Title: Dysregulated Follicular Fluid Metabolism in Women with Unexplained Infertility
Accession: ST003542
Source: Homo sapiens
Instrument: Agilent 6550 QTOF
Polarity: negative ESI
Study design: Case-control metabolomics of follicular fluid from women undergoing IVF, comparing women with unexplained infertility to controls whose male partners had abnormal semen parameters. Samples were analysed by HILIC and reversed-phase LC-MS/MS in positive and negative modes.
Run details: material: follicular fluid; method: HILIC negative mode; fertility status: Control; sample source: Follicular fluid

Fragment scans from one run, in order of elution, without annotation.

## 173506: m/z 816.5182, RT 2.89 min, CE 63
110.896   4; 112.983   6; 130.981   3; 134.980   4; 152.975   5; 152.990   3; 168.038   57; 174.994   4; 205.145   5; 217.168   3; 224.064   24; 231.204   3; 255.225   100; 256.228   23; 259.238   5; 260.235   3; 271.252   3; 272.975   4; 279.225   91; 280.230   21; 281.239   22; 282.240   4; 283.217   6; 283.259   30; 285.216   3; 303.224   50; 304.230   14; 305.240   49; 306.247   10; 307.259   5; 321.206   4; 325.160   3; 416.981   4; 450.954   3; 672.043   5

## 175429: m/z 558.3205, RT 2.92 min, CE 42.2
168.035   3; 224.060   10; 242.073   4; 281.212   4; 281.237   8; 283.257   100; 284.261   20

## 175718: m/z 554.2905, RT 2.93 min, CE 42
152.991   4; 168.037   8; 224.062   18; 242.074   9; 279.225   100; 280.229   22; 281.240   45; 282.242   9; 283.258   41; 539.437   4

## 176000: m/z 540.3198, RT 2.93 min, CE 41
152.992   7; 168.041   5; 224.065   10; 255.226   100; 256.230   22; 257.236   4; 315.242   3

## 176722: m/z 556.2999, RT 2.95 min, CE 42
152.992   7; 168.038   8; 224.062   15; 225.068   4; 279.226   20; 280.228   6; 281.241   42; 282.244   10; 283.257   100; 284.259   15

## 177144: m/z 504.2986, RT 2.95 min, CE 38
119.014   4; 135.986   4; 152.989   11; 165.084   4; 168.023   7; 168.038   13; 224.062   21; 227.189   4; 242.075   6; 279.224   100; 280.228   18; 281.238   37; 282.244   16; 283.257   59

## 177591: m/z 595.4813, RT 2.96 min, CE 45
125.094   19; 132.021   15; 139.110   16; 141.125   20; 142.128   15; 143.002   10; 171.098   24; 188.994   12; 201.110   14; 243.987   11; 245.995   10; 261.218   11; 278.215   11; 279.192   16; 279.228   76; 280.228   27; 281.234   20; 282.248   16; 295.220   21; 297.237   81; 298.229   20; 313.230   62; 315.246   100; 316.253   35; 376.359   18; 393.954   10; 405.357   9; 435.290   12; 515.471   11; 516.951   12; 559.448   24; 560.470   26; 577.472   56; 578.449   14; 578.475   14; 595.482   45

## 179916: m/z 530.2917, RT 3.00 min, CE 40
168.039   4; 224.062   6; 255.227   100; 256.230   16

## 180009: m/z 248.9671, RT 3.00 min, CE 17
188.975   1; 202.987   1; 248.966   100

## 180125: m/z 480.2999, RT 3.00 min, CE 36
152.991   6; 168.037   5; 224.060   9; 255.226   100; 256.230   19

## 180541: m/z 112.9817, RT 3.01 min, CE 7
112.974   100

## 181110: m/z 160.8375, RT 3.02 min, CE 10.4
118.019   25; 124.011   7; 125.875   15; 134.011   7; 160.837   100

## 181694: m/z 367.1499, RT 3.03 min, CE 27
110.006   3; 112.039   5; 112.977   7; 124.074   9; 124.983   6; 126.900   8; 128.974   5; 162.832   3; 165.885   6; 168.970   3; 172.017   3; 175.035   3; 185.037   4; 192.973   6; 194.996   3; 206.985   4; 211.130   6; 214.083   7; 219.011   4; 222.993   5; 234.996   4; 239.063   4; 254.976   4; 259.993   4; 268.875   4; 268.970   4; 287.983   5; 290.974   4; 292.992   5; 298.997   4; 300.978   7; 311.127   3; 311.163   10; 349.259   3; 349.993   5; 367.148   100

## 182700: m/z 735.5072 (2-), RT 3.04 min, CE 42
168.038   100; 169.042   7; 685.511   7; 686.524   5; 687.532   60; 688.534   22

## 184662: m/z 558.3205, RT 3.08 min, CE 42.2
152.990   3; 224.059   10; 281.242   10; 283.257   100; 284.260   17

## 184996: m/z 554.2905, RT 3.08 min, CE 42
152.989   7; 168.037   7; 224.062   17; 242.072   6; 279.226   100; 280.229   22; 281.241   48; 282.246   10; 283.255   40

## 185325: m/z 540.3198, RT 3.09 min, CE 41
168.037   4; 224.062   11; 255.226   100; 256.228   22; 257.224   3; 269.236   3

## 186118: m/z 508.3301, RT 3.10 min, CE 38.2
152.990   4; 168.036   8; 224.064   16; 283.256   100; 284.261   35; 285.265   4

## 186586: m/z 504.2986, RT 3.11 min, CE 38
112.981   4; 152.990   11; 168.029   12; 168.041   11; 224.064   33; 227.195   11; 261.010   4; 261.217   4; 279.224   100; 279.270   4; 280.228   19; 281.242   47; 282.241   9; 283.257   59

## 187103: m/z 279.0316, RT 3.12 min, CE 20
106.906   6; 110.022   34; 111.017   100; 119.014   9; 135.029   5; 140.030   19; 140.985   5; 147.035   16; 148.860   5; 152.033   11; 152.993   9; 153.026   10; 153.065   5; 154.014   6; 166.015   5; 166.850   7; 167.999   4; 185.997   4; 194.999   8; 198.997   4; 199.013   5; 200.038   15; 204.094   5; 226.957   5; 238.042   7; 239.026   14; 242.999   4; 243.033   7; 243.058   36; 244.042   8; 251.016   3; 259.988   5; 260.015   4; 260.982   4; 261.979   6; 279.031   5

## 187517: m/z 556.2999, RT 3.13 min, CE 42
152.991   6; 168.037   8; 224.063   17; 279.223   17; 280.228   4; 281.241   44; 282.241   9; 283.257   100; 284.258   16

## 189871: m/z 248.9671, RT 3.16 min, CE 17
108.989   1; 117.998   3; 124.049   2; 163.997   1; 196.950   1; 248.967   100

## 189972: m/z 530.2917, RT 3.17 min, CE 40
168.040   4; 224.063   8; 255.226   100; 256.227   16

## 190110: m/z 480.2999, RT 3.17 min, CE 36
152.992   5; 224.062   6; 255.227   100; 256.229   14

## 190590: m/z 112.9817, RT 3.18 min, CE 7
100.913   40; 112.984   100

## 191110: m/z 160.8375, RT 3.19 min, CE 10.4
118.017   31; 118.989   13; 145.023   9; 160.838   100

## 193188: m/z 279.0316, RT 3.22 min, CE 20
109.999   6; 110.020   100; 111.017   90; 112.009   12; 112.024   12; 127.864   6; 127.974   7; 130.977   9; 131.903   8; 138.011   8; 140.029   19; 143.028   5; 148.853   10; 152.033   8; 154.023   6; 171.077   9; 173.019   21; 181.999   7; 192.997   3; 195.039   9; 199.913   3; 200.011   16; 200.050   42; 201.051   6; 214.991   4; 239.031   9; 241.898   4; 243.024   8; 243.056   34; 258.966   10

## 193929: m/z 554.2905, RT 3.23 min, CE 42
152.990   7; 168.038   11; 224.062   22; 242.076   3; 279.226   100; 280.228   25; 281.239   54; 282.241   9; 283.257   48; 495.438   4

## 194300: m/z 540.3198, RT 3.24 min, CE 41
152.990   4; 168.038   3; 224.062   10; 255.226   100; 256.230   19; 315.248   5; 316.251   4

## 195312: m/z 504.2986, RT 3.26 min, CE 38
110.024   4; 152.992   13; 153.125   3; 164.828   5; 168.039   10; 198.066   3; 224.060   22; 225.073   3; 227.146   4; 227.196   7; 228.186   3; 232.238   4; 242.069   4; 279.226   100; 280.232   30; 281.240   60; 282.241   9; 283.212   6; 283.256   49; 331.952   4; 353.958   3; 360.017   3; 374.982   4; 450.303   3; 468.341   3; 468.361   4; 485.968   4

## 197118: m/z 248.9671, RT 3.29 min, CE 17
111.972   1; 132.997   1; 205.151   1; 231.983   2; 248.966   100

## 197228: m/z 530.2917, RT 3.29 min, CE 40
152.992   5; 168.039   4; 224.063   8; 255.226   100; 256.230   20

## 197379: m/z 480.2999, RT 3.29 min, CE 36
152.986   3; 168.040   5; 224.063   9; 255.227   100; 256.229   17

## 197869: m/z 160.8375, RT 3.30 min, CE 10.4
101.014   37; 118.022   72; 119.013   100; 123.892   40; 149.059   53

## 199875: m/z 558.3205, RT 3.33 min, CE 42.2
168.036   4; 224.062   10; 225.065   3; 281.240   8; 282.240   3; 283.257   100; 284.260   22; 285.257   3

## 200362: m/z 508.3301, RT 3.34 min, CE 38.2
152.991   7; 168.041   8; 224.065   18; 283.202   4; 283.256   100; 284.260   29; 285.265   8

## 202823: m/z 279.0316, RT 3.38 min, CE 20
110.020   100; 111.015   89; 112.009   4; 113.021   15; 120.038   8; 122.022   12; 123.025   15; 123.040   12; 123.996   9; 125.013   12; 132.026   19; 140.031   17; 144.864   10; 148.996   20; 152.012   14; 152.026   34; 161.090   17; 174.050   6; 179.807   6; 189.013   5; 191.058   7; 200.043   54; 201.050   6; 203.021   8; 207.035   6; 215.914   5; 219.971   13; 220.962   5; 232.997   14; 235.048   10; 243.010   30; 243.032   42; 243.053   63; 258.991   9; 260.988   12; 279.031   12

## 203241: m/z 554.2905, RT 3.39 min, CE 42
152.986   4; 168.039   9; 224.063   21; 242.074   3; 279.225   100; 280.229   24; 281.239   42; 282.245   12; 283.210   3; 283.257   45

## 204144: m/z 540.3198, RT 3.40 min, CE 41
152.991   5; 168.037   10; 224.065   12; 224.158   3; 242.056   3; 255.225   100; 256.188   4; 256.230   31; 269.243   3; 315.242   4; 316.250   4

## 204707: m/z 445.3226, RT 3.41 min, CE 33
141.875   44; 142.040   22; 150.991   20; 160.837   31; 160.981   25; 162.836   100; 164.823   35; 165.125   22; 177.152   23; 223.165   60; 240.985   43; 242.977   28; 255.231   26; 256.975   23; 258.016   23; 285.031   31; 323.251   21; 326.989   21; 327.237   22; 339.002   22; 343.319   23; 346.971   28; 348.977   21; 365.282   20; 383.294   27; 385.336   23; 401.319   45; 402.335   20; 403.343   50; 403.996   32; 413.309   20; 425.954   23; 428.315   21; 429.327   29; 430.329   34; 445.325   45
